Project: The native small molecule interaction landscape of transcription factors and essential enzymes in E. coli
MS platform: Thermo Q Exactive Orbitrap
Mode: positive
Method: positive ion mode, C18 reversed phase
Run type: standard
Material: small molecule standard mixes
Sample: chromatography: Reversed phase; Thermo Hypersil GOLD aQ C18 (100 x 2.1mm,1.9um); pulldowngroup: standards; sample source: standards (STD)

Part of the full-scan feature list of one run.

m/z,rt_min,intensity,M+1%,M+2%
244.415,0.13,4.1e4,-,-
177.949,0.13,3.8e4,-,-
393.850,0.15,1.5e5,-,-
494.734,0.15,9.8e4,-,-
362.792,0.15,4.2e4,-,-
237.946,0.15,3.9e4,-,-
156.979,0.15,3.6e4,-,-
306.883,0.15,3.3e4,-,-
223.931,0.16,1.3e5,-,-
512.752,0.16,1.3e5,-,-
262.893,0.16,1.0e5,-,-
225.886,0.16,8.5e4,-,-
351.850,0.16,6.1e4,-,-
177.885,0.16,4.9e4,-,-
229.449,0.16,4.6e4,-,-
395.817,0.16,4.5e4,-,-
542.713,0.16,4.1e4,-,-
370.858,0.16,3.9e4,-,-
160.882,0.16,3.6e4,-,-
438.826,0.16,3.5e4,-,-
193.976,0.16,3.4e4,-,-
157.978,0.16,3.3e4,-,-
161.957,0.16,2.9e4,-,-
172.862,0.18,3.9e5,-,-
162.878,0.18,3.6e5,-,-
205.988,0.18,3.1e5,-,-
342.886,0.18,2.1e5,-,-
207.876,0.18,1.9e5,-,-
245.865,0.18,1.6e5,-,-
334.808,0.18,1.5e5,-,-
191.881,0.18,1.4e5,-,-
367.822,0.18,1.3e5,-,-
263.902,0.18,1.3e5,-,-
250.894,0.18,1.3e5,-,-
466.788,0.18,1.1e5,-,-
402.830,0.18,1.0e5,-,-
240.909,0.18,1.0e5,-,-
347.816,0.18,1.0e5,-,-
224.899,0.18,8.9e4,-,-
540.745,0.18,8.8e4,-,-
